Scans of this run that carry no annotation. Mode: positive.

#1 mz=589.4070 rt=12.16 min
587.436 / 294; 538.283 / 152; 502.369 / 228; 501.411 / 198; 501.350 / 308; 474.321 / 192; 445.300 / 324; 321.238 / 258; 320.230 / 159; 319.224 / 999; 295.092 / 165; 291.225 / 347; 290.211 / 149; 272.199 / 165; 271.190 / 400; 207.099 / 192; 157.969 / 152; 156.188 / 155

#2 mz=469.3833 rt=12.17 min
469.384 / 581; 467.363 / 75; 173.119 / 112; 172.115 / 999

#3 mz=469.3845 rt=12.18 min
469.385 / 999; 467.363 / 65; 173.116 / 44; 172.116 / 505

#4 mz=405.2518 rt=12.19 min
403.228 / 213; 403.207 / 174; 390.240 / 136; 362.945 / 146; 347.247 / 166; 293.128 / 315; 251.118 / 131; 223.033 / 136; 212.091 / 187; 197.107 / 136; 196.108 / 999; 194.102 / 131; 181.098 / 131; 180.091 / 338; 178.075 / 210; 167.081 / 184; 160.977 / 133; 155.075 / 243

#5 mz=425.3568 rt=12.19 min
425.360 / 999; 423.382 / 11; 423.339 / 22; 423.232 / 12; 336.198 / 5; 315.113 / 10; 309.278 / 5; 301.151 / 6; 260.036 / 5; 213.170 / 5; 189.020 / 8; 184.030 / 10; 167.103 / 20

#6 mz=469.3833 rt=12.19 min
469.386 / 999; 467.441 / 12; 467.368 / 39; 173.121 / 36; 172.117 / 288

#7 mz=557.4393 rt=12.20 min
557.439 / 999; 555.576 / 21; 555.424 / 106; 555.329 / 29; 514.347 / 14; 382.321 / 24; 345.204 / 15; 344.187 / 31; 337.280 / 17; 297.756 / 14; 275.128 / 16; 195.162 / 17; 179.036 / 21; 177.135 / 28; 172.109 / 21; 169.207 / 14; 165.085 / 18; 162.990 / 14

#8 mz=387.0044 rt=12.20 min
385.292 / 999; 324.327 / 59; 301.122 / 49; 296.365 / 50; 294.318 / 66; 217.975 / 74; 214.162 / 69; 211.946 / 62; 203.937 / 47; 172.119 / 163

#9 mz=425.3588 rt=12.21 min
425.358 / 999; 423.341 / 23; 423.200 / 11; 382.339 / 8; 366.208 / 7; 316.114 / 7; 315.119 / 21; 302.154 / 8; 301.305 / 7; 301.140 / 16; 281.132 / 8; 230.069 / 6; 189.017 / 13; 188.020 / 6; 186.152 / 6; 184.025 / 7; 174.009 / 6; 167.110 / 16

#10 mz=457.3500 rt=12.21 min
457.347 / 999; 455.353 / 22; 455.298 / 19; 400.333 / 17; 331.101 / 17; 273.049 / 29; 263.082 / 16; 221.055 / 18; 209.049 / 16; 204.088 / 16; 201.116 / 20; 200.204 / 34; 191.099 / 15; 184.984 / 35; 183.095 / 23; 181.049 / 18; 173.121 / 26; 152.978 / 16

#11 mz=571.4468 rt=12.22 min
571.444 / 999; 569.419 / 170; 563.053 / 116; 561.070 / 74; 549.050 / 214; 547.038 / 148; 531.036 / 64; 529.055 / 151; 503.381 / 87; 473.969 / 143; 471.960 / 116; 421.173 / 70; 374.927 / 68; 279.230 / 62; 256.928 / 71; 248.045 / 73; 207.009 / 73; 172.113 / 608

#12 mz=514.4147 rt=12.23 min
514.411 / 999; 512.505 / 75; 512.432 / 68; 512.384 / 158; 511.428 / 43; 511.392 / 54; 423.195 / 30; 383.106 / 36; 363.783 / 44; 284.261 / 30; 283.273 / 149; 257.272 / 47; 256.263 / 127; 249.196 / 35; 228.227 / 36; 172.116 / 44; 171.017 / 30; 151.988 / 31

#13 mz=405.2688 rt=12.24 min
403.279 / 315; 387.359 / 211; 334.184 / 315; 293.140 / 427; 238.145 / 203; 196.153 / 311; 196.111 / 999; 182.110 / 198; 181.084 / 549; 180.095 / 374; 178.069 / 211; 172.115 / 234; 171.153 / 243; 171.056 / 252; 166.084 / 328; 159.132 / 288; 154.070 / 225; 150.982 / 207

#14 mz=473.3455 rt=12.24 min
473.342 / 863; 174.114 / 66; 173.119 / 125; 172.116 / 999

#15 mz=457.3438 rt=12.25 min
457.347 / 999; 455.362 / 33; 455.324 / 17; 455.246 / 17; 421.333 / 14; 413.222 / 14; 336.103 / 11; 331.111 / 11; 323.106 / 11; 322.257 / 10; 313.162 / 20; 300.147 / 12; 250.245 / 10; 215.013 / 11; 183.100 / 13; 167.107 / 18; 153.023 / 10; 152.165 / 15

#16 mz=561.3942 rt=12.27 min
561.394 / 999; 559.420 / 47; 559.322 / 14; 558.429 / 17; 459.257 / 18; 399.240 / 22; 387.053 / 15; 369.298 / 14; 347.197 / 16; 345.239 / 13; 321.244 / 16; 318.244 / 19; 313.202 / 18; 271.185 / 16; 261.248 / 15; 210.145 / 13; 174.144 / 16; 149.021 / 13

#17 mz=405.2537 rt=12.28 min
403.322 / 162; 403.255 / 164; 390.221 / 127; 384.271 / 120; 352.233 / 141; 294.128 / 129; 293.138 / 352; 213.072 / 122; 200.098 / 209; 196.114 / 999; 193.089 / 171; 181.090 / 150; 180.079 / 333; 179.088 / 117; 178.079 / 291; 177.931 / 120; 171.039 / 101; 165.068 / 162

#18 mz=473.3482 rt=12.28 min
473.345 / 838; 174.112 / 66; 173.119 / 90; 172.117 / 999

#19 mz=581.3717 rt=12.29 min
581.366 / 999; 533.421 / 13; 403.266 / 12; 398.946 / 13; 378.257 / 15; 355.296 / 13; 347.204 / 13; 327.213 / 12; 275.006 / 12; 257.244 / 12; 253.110 / 11; 237.151 / 12; 235.979 / 11; 216.934 / 16; 185.110 / 13; 182.889 / 13; 172.116 / 23; 163.074 / 15

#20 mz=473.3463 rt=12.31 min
473.344 / 757; 471.384 / 44; 174.114 / 84; 173.117 / 91; 172.117 / 999

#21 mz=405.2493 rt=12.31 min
403.271 / 172; 390.214 / 160; 348.229 / 157; 294.134 / 260; 293.135 / 999; 292.123 / 323; 216.180 / 166; 213.019 / 138; 196.112 / 889; 195.992 / 153; 184.183 / 175; 181.090 / 730; 180.086 / 792; 179.083 / 172; 167.084 / 172; 165.071 / 153; 163.154 / 144; 155.076 / 160

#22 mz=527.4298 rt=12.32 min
527.423 / 999; 525.426 / 43; 525.387 / 96; 495.446 / 45; 469.379 / 41; 458.281 / 50; 454.221 / 45; 397.213 / 42; 393.193 / 39; 302.129 / 49; 297.251 / 46; 230.244 / 49; 228.138 / 41; 218.117 / 38; 168.093 / 38; 156.979 / 41

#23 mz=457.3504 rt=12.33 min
457.348 / 999; 455.350 / 23; 455.291 / 23; 441.267 / 14; 416.036 / 17; 403.851 / 15; 321.261 / 17; 320.278 / 22; 313.177 / 16; 294.124 / 16; 263.094 / 20; 256.259 / 18; 212.191 / 17; 193.011 / 14; 189.016 / 13; 178.114 / 15; 172.116 / 16; 169.093 / 20

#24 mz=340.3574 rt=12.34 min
340.357 / 999; 321.394 / 38; 296.331 / 36; 296.298 / 130; 270.299 / 41; 246.101 / 34; 246.051 / 44; 242.243 / 72; 228.001 / 36; 227.116 / 37; 218.011 / 52; 214.222 / 51; 203.020 / 38; 200.204 / 35; 189.988 / 43; 186.190 / 73; 157.117 / 47; 152.150 / 33

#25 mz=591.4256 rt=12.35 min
591.418 / 999; 589.490 / 518; 589.432 / 982; 537.348 / 110; 507.381 / 110; 503.391 / 169; 476.416 / 150; 475.395 / 114; 475.344 / 391; 449.316 / 125; 447.346 / 137; 422.297 / 114; 321.240 / 431; 300.226 / 123; 299.224 / 339; 295.224 / 231; 293.215 / 164; 200.960 / 106

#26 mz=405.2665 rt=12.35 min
403.233 / 177; 336.264 / 193; 294.151 / 177; 293.133 / 999; 290.244 / 145; 285.270 / 292; 214.158 / 161; 210.126 / 251; 202.100 / 222; 199.104 / 193; 196.108 / 652; 181.092 / 469; 180.082 / 151; 179.088 / 331; 178.077 / 145; 177.070 / 141; 165.069 / 157; 155.071 / 209

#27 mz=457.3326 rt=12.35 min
455.375 / 401; 455.335 / 999; 335.213 / 331; 320.254 / 331; 319.185 / 293; 250.245 / 306; 212.167 / 274; 205.049 / 337; 200.193 / 280; 191.030 / 369; 189.021 / 356; 181.077 / 363; 178.096 / 382; 174.017 / 299; 172.103 / 274; 165.091 / 395; 163.002 / 433; 156.143 / 350

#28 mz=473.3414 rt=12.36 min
473.343 / 719; 173.119 / 111; 172.117 / 999

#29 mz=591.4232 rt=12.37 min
591.427 / 945; 589.479 / 267; 589.430 / 869; 588.813 / 89; 504.383 / 93; 503.423 / 190; 503.367 / 526; 481.397 / 134; 447.314 / 279; 375.202 / 84; 322.240 / 202; 321.240 / 999; 299.218 / 175; 294.215 / 105; 293.214 / 544; 272.197 / 169; 271.196 / 211; 229.184 / 96

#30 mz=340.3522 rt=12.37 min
325.350 / 792; 296.340 / 867; 248.957 / 830; 246.040 / 735; 242.271 / 679; 240.279 / 622; 224.069 / 792; 220.178 / 641; 214.224 / 622; 212.026 / 716; 210.042 / 773; 188.016 / 848; 174.040 / 603; 172.170 / 999; 169.147 / 981; 163.148 / 999; 161.136 / 792; 151.148 / 981

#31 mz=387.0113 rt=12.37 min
385.292 / 999; 325.333 / 41; 320.249 / 40; 217.952 / 41; 211.936 / 42; 203.940 / 109; 201.942 / 159; 172.118 / 112

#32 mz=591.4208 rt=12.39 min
591.422 / 999; 589.430 / 539; 504.383 / 107; 503.461 / 71; 503.363 / 222; 481.396 / 79; 448.340 / 57; 421.145 / 95; 419.277 / 140; 398.291 / 57; 386.014 / 62; 321.262 / 127; 321.230 / 231; 299.225 / 152; 294.216 / 94; 293.206 / 369; 272.185 / 58; 271.188 / 186

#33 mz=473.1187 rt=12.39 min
471.103 / 999; 172.116 / 487

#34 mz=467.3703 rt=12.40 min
467.376 / 488; 465.268 / 54; 312.081 / 41; 286.048 / 55; 286.027 / 55; 172.117 / 999

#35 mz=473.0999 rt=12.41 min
473.102 / 871; 471.105 / 999; 286.036 / 43; 172.117 / 356

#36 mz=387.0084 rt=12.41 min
385.344 / 133; 385.290 / 999; 295.319 / 43; 215.955 / 54; 211.941 / 49; 201.938 / 140; 172.118 / 63

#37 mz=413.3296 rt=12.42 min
390.192 / 611; 344.256 / 999; 329.148 / 814; 261.052 / 611; 259.239 / 759; 259.143 / 740; 234.230 / 648; 221.040 / 685; 205.068 / 944; 190.094 / 574; 189.002 / 592; 183.049 / 888; 180.090 / 685; 176.106 / 666; 175.029 / 907; 166.015 / 611; 164.982 / 666; 145.961 / 629

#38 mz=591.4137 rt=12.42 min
591.420 / 999; 589.570 / 105; 589.503 / 202; 589.422 / 791; 504.366 / 120; 503.367 / 285; 447.309 / 138; 421.154 / 388; 419.268 / 113; 386.005 / 142; 323.243 / 143; 322.243 / 117; 321.238 / 94; 299.248 / 94; 294.212 / 137; 293.238 / 151; 293.206 / 393; 271.189 / 219

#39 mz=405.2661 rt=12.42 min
405.261 / 999; 366.422 / 12; 347.211 / 14; 336.256 / 15; 293.134 / 54; 292.143 / 13; 199.096 / 12; 196.113 / 74; 194.108 / 12; 191.067 / 14; 181.085 / 12; 180.080 / 33; 179.089 / 26; 178.079 / 20; 171.084 / 22; 171.065 / 39; 165.070 / 21; 155.065 / 24

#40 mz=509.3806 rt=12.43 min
509.380 / 527; 507.418 / 141; 507.326 / 999; 507.275 / 67; 439.218 / 52; 331.189 / 54; 321.284 / 50; 285.195 / 62; 261.164 / 55; 256.266 / 124; 225.080 / 54; 201.099 / 53; 172.112 / 99; 149.137 / 76

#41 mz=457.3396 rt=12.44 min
455.337 / 999; 439.288 / 324; 411.231 / 401; 404.189 / 429; 401.316 / 324; 324.143 / 331; 321.244 / 317; 320.267 / 225; 309.076 / 260; 229.091 / 295; 217.113 / 232; 214.085 / 310; 207.181 / 302; 197.122 / 260; 189.007 / 281; 185.107 / 331; 170.099 / 302; 159.100 / 246

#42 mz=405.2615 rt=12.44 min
405.261 / 999; 293.134 / 62; 284.257 / 13; 283.264 / 12; 232.071 / 14; 196.109 / 83; 194.103 / 20; 181.097 / 11; 180.079 / 37; 179.099 / 17; 178.075 / 48; 174.120 / 14; 167.084 / 17; 157.089 / 13; 156.092 / 16; 155.073 / 20; 153.085 / 12; 153.066 / 18

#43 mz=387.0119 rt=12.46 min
385.294 / 999; 211.938 / 64; 203.947 / 94; 201.941 / 81; 172.114 / 81; 151.037 / 49

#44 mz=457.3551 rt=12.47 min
457.351 / 999; 455.478 / 10; 455.373 / 22; 455.341 / 22; 439.256 / 10; 363.097 / 10; 329.113 / 12; 321.256 / 12; 320.293 / 13; 313.176 / 18; 303.221 / 14; 280.264 / 9; 260.127 / 9; 257.264 / 11; 256.272 / 11; 241.230 / 12; 239.152 / 10; 167.106 / 9

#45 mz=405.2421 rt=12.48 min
403.295 / 226; 403.244 / 223; 390.270 / 220; 334.239 / 183; 293.134 / 663; 210.123 / 196; 196.111 / 999; 195.149 / 190; 194.121 / 176; 181.089 / 593; 180.082 / 356; 179.082 / 420; 178.077 / 672; 171.080 / 203; 166.090 / 186; 165.073 / 216; 155.066 / 173; 151.099 / 213

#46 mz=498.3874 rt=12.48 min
498.382 / 999; 496.371 / 259; 496.320 / 350; 496.255 / 137; 425.239 / 332; 172.120 / 166

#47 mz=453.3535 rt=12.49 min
451.365 / 229; 451.325 / 797; 451.289 / 999; 450.332 / 379; 450.295 / 242; 395.150 / 196; 388.432 / 209; 388.334 / 229; 384.475 / 216; 369.289 / 307; 315.108 / 235; 311.190 / 202; 277.006 / 196; 264.201 / 235; 244.988 / 281; 198.057 / 268; 187.028 / 268; 181.082 / 202

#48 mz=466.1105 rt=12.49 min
466.107 / 364; 464.314 / 616; 464.253 / 254; 463.317 / 279; 380.124 / 185; 281.041 / 174; 247.058 / 338; 222.031 / 182; 219.025 / 343; 215.001 / 238; 206.998 / 174; 205.007 / 501; 204.092 / 169; 189.012 / 198; 177.110 / 171; 172.115 / 999; 170.125 / 185; 146.948 / 214

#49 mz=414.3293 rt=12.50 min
414.327 / 999; 306.234 / 74; 205.017 / 84; 172.113 / 171

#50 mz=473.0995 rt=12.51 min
473.102 / 787; 471.104 / 999; 172.116 / 366

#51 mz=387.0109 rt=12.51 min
385.289 / 999; 215.974 / 62; 213.945 / 50; 211.944 / 44; 201.940 / 198; 172.116 / 142

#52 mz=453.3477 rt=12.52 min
453.351 / 847; 451.374 / 328; 451.294 / 999; 451.235 / 98; 449.254 / 96; 413.244 / 94; 411.259 / 108; 323.720 / 94; 321.199 / 110; 283.256 / 96; 216.088 / 105; 211.123 / 96; 209.102 / 119; 151.087 / 105

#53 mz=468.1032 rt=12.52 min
286.036 / 44; 172.116 / 999

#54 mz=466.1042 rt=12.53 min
464.299 / 537; 402.161 / 196; 293.069 / 252; 281.043 / 207; 266.057 / 192; 265.247 / 207; 263.036 / 237; 252.039 / 192; 233.031 / 348; 232.986 / 326; 229.031 / 281; 220.028 / 222; 219.025 / 381; 214.997 / 377; 205.007 / 448; 174.022 / 204; 172.116 / 999; 162.964 / 229

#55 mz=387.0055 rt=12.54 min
385.288 / 999; 201.945 / 93; 172.121 / 112

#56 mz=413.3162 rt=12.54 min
413.319 / 999; 395.340 / 19; 371.179 / 20; 348.226 / 26; 337.189 / 23; 311.246 / 31; 302.170 / 19; 234.144 / 19; 203.049 / 25; 185.997 / 28; 178.984 / 20; 173.012 / 19; 171.027 / 21; 169.035 / 23; 165.158 / 26; 162.906 / 20; 146.133 / 22

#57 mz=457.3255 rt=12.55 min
455.335 / 999; 455.291 / 640; 327.277 / 578

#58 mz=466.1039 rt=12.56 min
466.110 / 443; 464.316 / 364; 463.298 / 120; 433.128 / 169; 281.047 / 153; 263.028 / 173; 247.053 / 240; 229.042 / 247; 221.021 / 169; 220.018 / 126; 219.023 / 546; 218.003 / 130; 215.007 / 107; 207.004 / 237; 206.006 / 201; 205.003 / 553; 172.116 / 999; 171.012 / 101

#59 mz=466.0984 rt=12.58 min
464.307 / 421; 463.301 / 256; 315.122 / 131; 295.081 / 121; 281.041 / 169; 247.055 / 173; 235.048 / 131; 233.029 / 157; 229.043 / 249; 229.020 / 253; 221.025 / 144; 219.021 / 999; 216.992 / 141; 214.996 / 191; 207.002 / 151; 205.007 / 546; 201.012 / 130; 172.116 / 935

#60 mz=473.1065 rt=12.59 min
473.103 / 62; 471.104 / 65; 174.112 / 46; 173.118 / 153; 172.116 / 999

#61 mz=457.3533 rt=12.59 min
457.347 / 999; 455.385 / 20; 455.335 / 38; 442.379 / 17; 336.004 / 17; 328.113 / 16; 326.158 / 14; 324.173 / 23; 321.366 / 19; 315.108 / 17; 302.144 / 14; 268.028 / 17; 229.106 / 22; 219.176 / 16; 204.145 / 21; 187.101 / 21; 174.115 / 16; 148.023 / 16

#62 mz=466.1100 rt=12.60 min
464.323 / 331; 404.158 / 198; 313.119 / 183; 281.052 / 367; 233.058 / 177; 230.014 / 204; 229.013 / 287; 228.020 / 189; 221.026 / 242; 219.021 / 775; 215.003 / 154; 207.001 / 438; 205.004 / 736; 190.991 / 168; 185.978 / 160; 173.112 / 160; 172.120 / 999; 155.016 / 148

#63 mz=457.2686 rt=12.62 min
457.274 / 999; 387.229 / 78; 189.029 / 92

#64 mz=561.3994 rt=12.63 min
561.393 / 999; 559.425 / 28

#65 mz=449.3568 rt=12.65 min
449.357 / 999; 447.358 / 44; 447.316 / 120; 447.275 / 117; 447.201 / 42; 446.472 / 45; 379.225 / 77; 337.240 / 156; 337.193 / 53; 337.159 / 42; 273.162 / 48; 245.130 / 58; 243.138 / 89; 199.102 / 56; 183.093 / 58; 174.116 / 42; 173.075 / 61; 156.075 / 66

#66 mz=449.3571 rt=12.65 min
449.353 / 999; 447.269 / 52; 447.223 / 78; 444.775 / 57; 378.217 / 102; 347.180 / 83; 338.179 / 128; 337.261 / 76; 337.232 / 151; 337.170 / 151; 280.203 / 57; 257.100 / 99; 199.089 / 96; 196.996 / 63; 188.084 / 99; 156.077 / 188

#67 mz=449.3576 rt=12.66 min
449.355 / 999; 447.255 / 86; 445.378 / 91; 338.171 / 62; 337.229 / 260; 337.164 / 202; 306.179 / 53; 243.121 / 84; 241.117 / 51; 215.093 / 118; 199.138 / 83; 199.100 / 65; 194.120 / 53; 186.088 / 170; 183.098 / 62; 174.115 / 57; 156.074 / 49; 155.062 / 54

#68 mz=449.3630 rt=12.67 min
447.417 / 381; 447.298 / 999; 417.226 / 372; 408.469 / 336; 338.167 / 318; 337.289 / 327; 337.238 / 681; 337.154 / 636; 244.121 / 436; 243.108 / 381; 225.122 / 572; 216.096 / 463; 201.036 / 363; 174.147 / 363; 155.063 / 372; 150.050 / 318; 149.033 / 500; 145.005 / 381

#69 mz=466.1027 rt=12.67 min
464.303 / 317; 435.120 / 95; 281.034 / 187; 263.072 / 103; 263.028 / 112; 261.065 / 111; 247.051 / 121; 231.037 / 108; 230.051 / 128; 229.040 / 190; 219.021 / 352; 218.991 / 116; 215.000 / 350; 207.001 / 166; 206.005 / 124; 205.012 / 410; 172.116 / 999; 170.110 / 105

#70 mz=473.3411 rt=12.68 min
473.345 / 798; 174.114 / 58; 173.118 / 135; 172.117 / 999

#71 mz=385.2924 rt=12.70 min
385.291 / 999; 315.138 / 37; 287.136 / 37; 259.997 / 45; 239.034 / 42; 221.015 / 40; 219.073 / 39; 211.937 / 59; 208.071 / 37; 204.973 / 39; 203.947 / 55; 201.970 / 61; 201.937 / 63; 180.930 / 110; 178.940 / 45; 172.138 / 42; 172.114 / 48; 149.113 / 50

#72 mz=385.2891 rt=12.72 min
385.288 / 999; 299.043 / 45; 294.322 / 35; 289.858 / 42; 236.946 / 37; 211.936 / 43; 208.074 / 36; 205.079 / 32; 204.087 / 33; 201.946 / 130; 197.952 / 49; 185.059 / 44; 182.932 / 32; 180.934 / 60; 173.122 / 32; 172.114 / 116; 166.093 / 36; 159.938 / 48

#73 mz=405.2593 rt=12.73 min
405.259 / 999; 403.441 / 26; 386.316 / 26; 373.247 / 18; 359.785 / 27; 357.174 / 26; 293.150 / 25; 285.280 / 38; 250.248 / 36; 218.890 / 32; 212.149 / 32; 199.093 / 34; 196.103 / 30; 188.073 / 33; 180.073 / 32; 165.083 / 19; 155.063 / 46; 154.968 / 48

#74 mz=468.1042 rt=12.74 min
466.118 / 115; 286.034 / 88; 281.045 / 57; 263.033 / 59; 248.054 / 74; 229.047 / 56; 229.018 / 47; 219.025 / 130; 217.004 / 42; 215.006 / 64; 205.004 / 119; 173.121 / 58; 172.116 / 999

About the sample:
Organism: Pseudomonas psychrophila
Study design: Pseudomonas psychrophila JB418 was grown on 10% cheese curd agar and extracted with acetonitrile for LC-MS/MS. Individual biological replicates, a pooled replicate, medium controls and solvent blanks were analysed.
Preparation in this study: Culture on 10% cheese curd agar 3 days, acetonitrile extraction with sonication 1 h, dried, redissolved in methanol; UPLC C18, water/ACN 0.1% formic acid gradient 10-100% B; Bruker compact or Impact II qTOF.
Extract: acetonitrile
Strain: JB418
Medium: 10% cheese curd agar
Method: Bruker compact qTOF, 90% methanol
Title: 20200311 Pseudomonas psychrophila sp JB418 MS2
